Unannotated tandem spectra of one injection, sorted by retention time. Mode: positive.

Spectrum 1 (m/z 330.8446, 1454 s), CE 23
62.9610 18
64.8973 18
75.0902 20
163.0510 18
163.9198 19
202.0777 100
278.8188 20

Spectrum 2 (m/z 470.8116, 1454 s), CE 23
100.1097 16
140.8636 15
202.0778 100
357.9098 14

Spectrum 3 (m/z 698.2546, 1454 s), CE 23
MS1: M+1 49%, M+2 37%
140.0218 72
169.1695 81
211.2237 74
239.0945 89
244.9322 87
256.0909 88
295.1035 100
326.7027 93
462.5104 77
514.7980 78

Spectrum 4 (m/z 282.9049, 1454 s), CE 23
52.0778 97
54.9475 81
225.1199 100

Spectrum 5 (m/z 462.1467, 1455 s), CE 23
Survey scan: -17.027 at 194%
63.8876 78
136.0674 82
151.8460 94
259.2134 100
261.8393 99
333.9475 89
427.0408 100
456.4744 91

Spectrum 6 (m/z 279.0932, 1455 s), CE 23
75.8981 4
96.8770 5
108.0762 5
212.2544 4
214.1584 5
228.9663 7
279.0935 100

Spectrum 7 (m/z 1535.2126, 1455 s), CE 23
162.9276 46
171.6799 41
228.9685 100
241.6340 40
272.9574 41
275.5183 51
726.0920 46
1046.3339 56

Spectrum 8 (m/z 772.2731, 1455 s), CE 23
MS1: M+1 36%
84.0402 90
90.9766 98
121.9694 72
373.1944 100
588.9996 80

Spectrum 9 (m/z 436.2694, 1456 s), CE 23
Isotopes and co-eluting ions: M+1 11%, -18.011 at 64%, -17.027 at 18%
72.9472 45
136.8407 45
228.9711 100
260.3053 44
279.3044 49
287.9130 44
312.0459 54

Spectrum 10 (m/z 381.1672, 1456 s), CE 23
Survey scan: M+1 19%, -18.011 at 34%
93.9003 5
121.1078 7
228.9651 6
268.1642 5
367.0686 6
381.1673 100

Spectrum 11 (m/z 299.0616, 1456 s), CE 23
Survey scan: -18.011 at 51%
81.9634 68
210.9697 65
225.1278 100
299.0616 83

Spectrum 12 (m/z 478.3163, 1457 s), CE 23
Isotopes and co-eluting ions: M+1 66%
106.9514 38
147.1830 42
207.9206 40
212.2302 38
228.9576 43
228.9701 100
315.2918 36
467.0211 40

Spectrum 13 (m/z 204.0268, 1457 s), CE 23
54.0280 18
88.9782 18
156.1589 17
204.0269 100

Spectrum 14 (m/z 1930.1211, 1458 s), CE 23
202.0894 100
222.0529 46
228.9684 70
263.2522 53
913.6044 58
1134.8796 47
1357.5615 58
1400.9292 56

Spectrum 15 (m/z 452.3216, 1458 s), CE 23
56.9813 50
70.0185 49
95.9847 53
104.0483 44
110.0118 48
174.1629 45
202.0894 100

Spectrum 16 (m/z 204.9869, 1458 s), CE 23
57.9126 12
88.9784 25
204.9870 100

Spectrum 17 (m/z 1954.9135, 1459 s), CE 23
163.1603 91
208.9845 82
212.9820 74
228.9710 94
260.4462 88
320.9149 76
378.5777 91
396.9898 83
511.7907 99
513.2554 82
588.2547 80
650.9904 95
1342.8164 100

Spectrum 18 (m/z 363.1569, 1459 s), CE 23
56.9811 14
125.9198 17
233.0548 20
268.7377 12
345.0794 15
363.1572 100

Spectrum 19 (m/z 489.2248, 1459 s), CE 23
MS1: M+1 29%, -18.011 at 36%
65.0762 6
228.9667 8
242.2558 6
277.3445 6
301.1833 6
466.9863 6
489.2249 100

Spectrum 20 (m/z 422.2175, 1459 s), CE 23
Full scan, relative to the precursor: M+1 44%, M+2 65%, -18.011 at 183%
63.9291 44
76.9523 44
80.9177 44
101.0299 47
202.0894 100
250.2865 50
333.0985 61
342.7629 56

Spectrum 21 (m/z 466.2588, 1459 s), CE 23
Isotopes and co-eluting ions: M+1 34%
54.6052 90
55.9126 87
64.3279 96
72.1265 100
72.8693 90
95.3880 99
106.8055 91
142.4505 90
264.2704 97
277.6301 90
294.5082 91

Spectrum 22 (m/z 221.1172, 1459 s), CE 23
51.9689 5
51.9802 4
90.9766 23
104.8892 4
193.1221 5
221.1171 100

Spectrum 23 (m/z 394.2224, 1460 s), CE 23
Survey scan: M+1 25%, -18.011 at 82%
82.9644 61
88.9781 100
115.1034 59
123.1243 59
150.0560 59
209.7900 61
224.8724 53
249.9457 75
320.8648 62
357.7635 56

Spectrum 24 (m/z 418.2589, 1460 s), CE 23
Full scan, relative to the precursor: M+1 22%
51.0090 61
56.0077 55
65.8927 61
108.9444 60
191.7916 56
223.8919 60
228.9623 100
268.1069 61

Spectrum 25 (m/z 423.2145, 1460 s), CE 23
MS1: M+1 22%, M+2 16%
88.9782 7
202.0894 11
228.9662 6
279.8893 5
342.3421 6
423.2138 100

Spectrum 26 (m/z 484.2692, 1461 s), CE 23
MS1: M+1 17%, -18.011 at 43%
98.0946 45
110.1239 40
154.8552 40
228.9648 65
484.2751 100

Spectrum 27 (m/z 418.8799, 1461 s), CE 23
90.9468 94
163.9598 80
188.1102 100
210.9699 89
308.0996 96

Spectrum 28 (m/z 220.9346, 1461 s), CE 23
90.9766 100
98.0631 19
150.9050 18
202.0894 34

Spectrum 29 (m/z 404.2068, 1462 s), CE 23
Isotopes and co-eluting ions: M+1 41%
63.9954 52
87.9521 55
141.0163 58
202.0894 100
289.6809 58

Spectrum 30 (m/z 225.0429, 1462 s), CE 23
59.0333 19
61.0713 19
88.9780 26
113.0498 19
215.2729 19
225.0430 100

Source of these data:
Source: Homo sapiens
Acquired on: Thermo Orbitrap Exploris 240
Time: 24 hours post infection
Material: cultured fibroblast cells
Treatment: HCMV infection (TB40/E-GFP)
Strain: HFF-hTERT fibroblasts
Run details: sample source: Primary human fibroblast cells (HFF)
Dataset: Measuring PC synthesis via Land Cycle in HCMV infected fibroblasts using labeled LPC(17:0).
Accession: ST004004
